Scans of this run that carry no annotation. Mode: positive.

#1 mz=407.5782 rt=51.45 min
strong (>30%): 361.445
medium (5-30%): 362.363 391.425
weak (<5%): 390.436 399.959

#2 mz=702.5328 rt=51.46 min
strong (>30%): 569.078 693.966 694.736
medium (5-30%): 177.111 221.167 398.861 570.083 641.176 650.779 672.270

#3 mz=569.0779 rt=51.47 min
strong (>30%): 133.010 221.071 229.841 309.202 317.825 547.067 560.740
medium (5-30%): 265.243 273.848 503.882

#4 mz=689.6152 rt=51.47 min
strong (>30%): 569.089 681.039 681.716
medium (5-30%): 221.276 273.825 341.985 363.813 407.776 637.698 659.205

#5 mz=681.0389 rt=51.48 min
strong (>30%): 568.872 637.357
medium (5-30%): 177.198 221.191 229.850 251.743 273.777 319.774 364.156 385.699

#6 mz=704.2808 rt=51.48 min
strong (>30%): 693.996 694.782
medium (5-30%): 177.126 229.830 251.750 398.960 568.967 569.662 650.127 672.259

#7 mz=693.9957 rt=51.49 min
strong (>30%): 568.857 569.632
medium (5-30%): 221.210 229.898 265.244 273.767 354.786 650.047 650.803 672.318

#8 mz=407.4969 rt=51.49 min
strong (>30%): 360.369
medium (5-30%): 361.399
weak (<5%): 362.433

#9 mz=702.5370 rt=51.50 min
strong (>30%): 569.169 694.137
medium (5-30%): 177.219 221.217 273.803 295.880 398.766 570.027 650.163 672.360

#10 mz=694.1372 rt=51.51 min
strong (>30%): 376.869 568.836 569.497
medium (5-30%): 221.156 309.142 317.936 339.676 550.425 638.822 672.146

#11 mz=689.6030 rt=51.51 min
strong (>30%): 569.085 681.159
medium (5-30%): 177.173 221.245 341.929 357.230 363.943 407.857 570.074 637.186

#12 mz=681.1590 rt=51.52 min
strong (>30%): 229.835 341.869 560.388 568.916 659.001
medium (5-30%): 319.954 357.090 363.743 385.760 637.272

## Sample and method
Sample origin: Halalkaliarchaeum desulfuricum
Mass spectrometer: LTQ XL
Study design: Intact polar lipids of halo(alkali)philic archaea from hypersaline lakes were profiled, one run per strain. The design is a survey of lipid composition across species, with no experimental treatment.
Material: archaeal biomass lipid extract
Setting: hypersaline lake isolate
Title: Lipidome of archaea From Hypersaline Lakes2
Keywords: amylolytic natronoarchaea, sulfur-respiring haloarchaea, hypersaline lakes, lipids, archaea
Repository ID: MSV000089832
